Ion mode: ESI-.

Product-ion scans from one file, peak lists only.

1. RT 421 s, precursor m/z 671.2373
Masse 85.9821, Int. 104
Masse 99.9259, Int. 134
Masse 101.0486, Int. 100
Masse 113.9189, Int. 123
Masse 115.9205, Int. 269
Masse 116.9284, Int. 999
Masse 174.2051, Int. 95
Masse 303.8369, Int. 157
Masse 344.8633, Int. 110

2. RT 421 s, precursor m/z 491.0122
Masse 56.0105, Int. 121
Masse 200.9379, Int. 124
Masse 223.7503, Int. 184
Masse 223.7712, Int. 129
Masse 313.0355, Int. 774
Masse 327.0509, Int. 173
Masse 328.0580, Int. 254
Masse 343.0836, Int. 249
Masse 373.9590, Int. 253
Masse 385.9960, Int. 311
Masse 401.0179, Int. 999
Masse 401.9520, Int. 318
Masse 402.0179, Int. 125
Masse 417.9827, Int. 367
Masse 433.0086, Int. 480

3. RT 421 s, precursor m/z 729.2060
Masse 129.0898, Int. 164
Masse 151.8876, Int. 192
Masse 215.9777, Int. 999
Masse 447.7962, Int. 180

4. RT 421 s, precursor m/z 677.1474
Masse 53.3166, Int. 159
Masse 62.7099, Int. 152
Masse 65.6825, Int. 155
Masse 203.1057, Int. 179
Masse 215.9765, Int. 999
Masse 224.6178, Int. 170
Masse 497.0900, Int. 172

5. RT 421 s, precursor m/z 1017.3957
Masse 70.9172, Int. 178
Masse 94.8625, Int. 151
Masse 216.0986, Int. 999
Masse 457.6537, Int. 180
Masse 787.8489, Int. 194

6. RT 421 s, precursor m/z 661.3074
Masse 164.0704, Int. 238
Masse 170.9073, Int. 226
Masse 216.3743, Int. 999
Masse 259.6136, Int. 256
Masse 619.1794, Int. 269

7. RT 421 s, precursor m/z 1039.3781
Masse 100.8953, Int. 999
Masse 141.0260, Int. 821
Masse 547.2366, Int. 912
Masse 553.4965, Int. 876
Masse 660.6249, Int. 887
Masse 815.7368, Int. 979
Masse 1000.0302, Int. 779

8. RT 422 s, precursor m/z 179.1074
Masse 87.0087, Int. 16
Masse 135.0448, Int. 115
Masse 179.1074, Int. 999

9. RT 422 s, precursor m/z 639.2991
Masse 99.0121, Int. 200
Masse 150.1129, Int. 208
Masse 215.9328, Int. 999
Masse 283.9042, Int. 167
Masse 291.7693, Int. 169
Masse 307.1846, Int. 164
Masse 434.7279, Int. 171

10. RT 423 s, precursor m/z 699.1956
Masse 98.9582, Int. 172
Masse 103.9832, Int. 186
Masse 106.9920, Int. 201
Masse 116.9276, Int. 175
Masse 177.0326, Int. 187
Masse 178.9077, Int. 156
Masse 215.8902, Int. 999

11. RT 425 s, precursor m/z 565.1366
Masse 59.0137, Int. 34
Masse 78.9587, Int. 25
Masse 99.9255, Int. 124
Masse 115.9204, Int. 216
Masse 116.9282, Int. 999
Masse 117.9281, Int. 33
Masse 165.0186, Int. 41
Masse 269.0445, Int. 43
Masse 270.0487, Int. 25
Masse 271.0547, Int. 24
Masse 479.1375, Int. 22
Masse 521.1461, Int. 44
Masse 565.1382, Int. 140

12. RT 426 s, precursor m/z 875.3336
Masse 100.9446, Int. 154
Masse 138.9909, Int. 170
Masse 157.1124, Int. 164
Masse 176.0109, Int. 181
Masse 216.1495, Int. 999
Masse 808.2990, Int. 196

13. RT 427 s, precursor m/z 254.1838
Masse 55.9206, Int. 27
Masse 96.9439, Int. 27
Masse 117.0344, Int. 39
Masse 140.9257, Int. 24
Masse 239.8637, Int. 28
Masse 254.1841, Int. 999

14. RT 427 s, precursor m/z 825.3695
Masse 63.0268, Int. 234
Masse 211.7791, Int. 296
Masse 215.9621, Int. 405
Masse 215.9870, Int. 999
Masse 527.9706, Int. 240

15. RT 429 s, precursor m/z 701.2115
Masse 75.9263, Int. 151
Masse 183.1889, Int. 166
Masse 191.0963, Int. 166
Masse 216.0071, Int. 999
Masse 216.0255, Int. 257
Masse 474.9128, Int. 202

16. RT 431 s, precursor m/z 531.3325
Masse 57.0557, Int. 156
Masse 72.0318, Int. 182
Masse 100.9921, Int. 155
Masse 125.0242, Int. 318
Masse 167.0705, Int. 216
Masse 215.9858, Int. 999
Masse 251.0913, Int. 270

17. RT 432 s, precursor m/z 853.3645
Masse 96.9830, Int. 175
Masse 215.9461, Int. 999
Masse 303.8523, Int. 172
Masse 356.9570, Int. 162
Masse 407.0607, Int. 169
Masse 709.2083, Int. 161
Masse 738.6412, Int. 205

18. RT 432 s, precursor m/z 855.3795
Masse 141.1221, Int. 214
Masse 154.9012, Int. 202
Masse 216.1978, Int. 423
Masse 216.2226, Int. 999
Masse 445.4147, Int. 318

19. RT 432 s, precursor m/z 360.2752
Masse 50.7393, Int. 793
Masse 63.2389, Int. 829
Masse 65.0701, Int. 777
Masse 126.0056, Int. 796
Masse 155.5104, Int. 913
Masse 222.5423, Int. 999

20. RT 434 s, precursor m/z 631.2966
Masse 163.8481, Int. 202
Masse 210.2468, Int. 183
Masse 215.9480, Int. 999
Masse 252.1466, Int. 160
Masse 297.3679, Int. 175
Masse 303.8411, Int. 172
Masse 624.5440, Int. 163

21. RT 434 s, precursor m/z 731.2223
Masse 111.9882, Int. 303
Masse 116.9285, Int. 615
Masse 137.8563, Int. 285
Masse 185.8918, Int. 334
Masse 215.7992, Int. 999
Masse 215.8257, Int. 803
Masse 241.9911, Int. 309
Masse 274.0817, Int. 346
Masse 374.1976, Int. 346

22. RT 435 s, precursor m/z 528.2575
Masse 59.0138, Int. 183
Masse 71.0138, Int. 25
Masse 78.9589, Int. 999
Masse 85.0294, Int. 25
Masse 96.9692, Int. 74
Masse 99.9257, Int. 80
Masse 116.9289, Int. 22
Masse 133.8208, Int. 20
Masse 171.0061, Int. 866
Masse 257.9467, Int. 62
Masse 269.0455, Int. 25
Masse 528.2549, Int. 70

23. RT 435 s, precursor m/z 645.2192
Masse 89.4487, Int. 196
Masse 166.3781, Int. 193
Masse 216.3866, Int. 999
Masse 218.6497, Int. 188
Masse 320.0590, Int. 211

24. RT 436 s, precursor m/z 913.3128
Masse 127.9395, Int. 300
Masse 130.1405, Int. 271
Masse 171.9628, Int. 292
Masse 216.9857, Int. 999
Masse 579.0059, Int. 358

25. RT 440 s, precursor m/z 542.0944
Masse 94.9078, Int. 47
Masse 139.0761, Int. 999
Masse 140.0796, Int. 110
Masse 179.1070, Int. 107
Masse 223.0970, Int. 418
Masse 224.1010, Int. 95
Masse 502.6923, Int. 44

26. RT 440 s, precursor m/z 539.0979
Masse 57.9137, Int. 25
Masse 139.0761, Int. 999
Masse 140.0794, Int. 81
Masse 153.1933, Int. 22
Masse 179.1072, Int. 114
Masse 202.9132, Int. 24
Masse 223.0967, Int. 477
Masse 224.1010, Int. 62
Masse 225.1010, Int. 50
Masse 314.9934, Int. 37
Masse 503.1205, Int. 27

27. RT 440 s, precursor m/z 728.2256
Masse 100.9637, Int. 308
Masse 139.0760, Int. 999
Masse 208.0171, Int. 336
Masse 223.0965, Int. 399

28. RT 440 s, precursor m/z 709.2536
Masse 139.0766, Int. 999
Masse 216.0825, Int. 731
Masse 223.0970, Int. 230
Masse 315.1205, Int. 184
Masse 454.8878, Int. 199

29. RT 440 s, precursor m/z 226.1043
Masse 139.0764, Int. 475
Masse 140.0799, Int. 999
Masse 141.0816, Int. 696
Masse 142.0845, Int. 854
Masse 180.1113, Int. 71
Masse 182.1164, Int. 123
Masse 186.1964, Int. 47
Masse 196.9523, Int. 42
Masse 200.1598, Int. 61
Masse 208.0315, Int. 62
Masse 226.1054, Int. 218

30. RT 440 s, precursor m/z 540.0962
Masse 139.0762, Int. 999
Masse 140.0797, Int. 61
Masse 179.1071, Int. 104
Masse 216.8106, Int. 41
Masse 217.9190, Int. 24
Masse 223.0973, Int. 531
Masse 224.1011, Int. 56
Masse 315.9920, Int. 55
Masse 540.0950, Int. 24
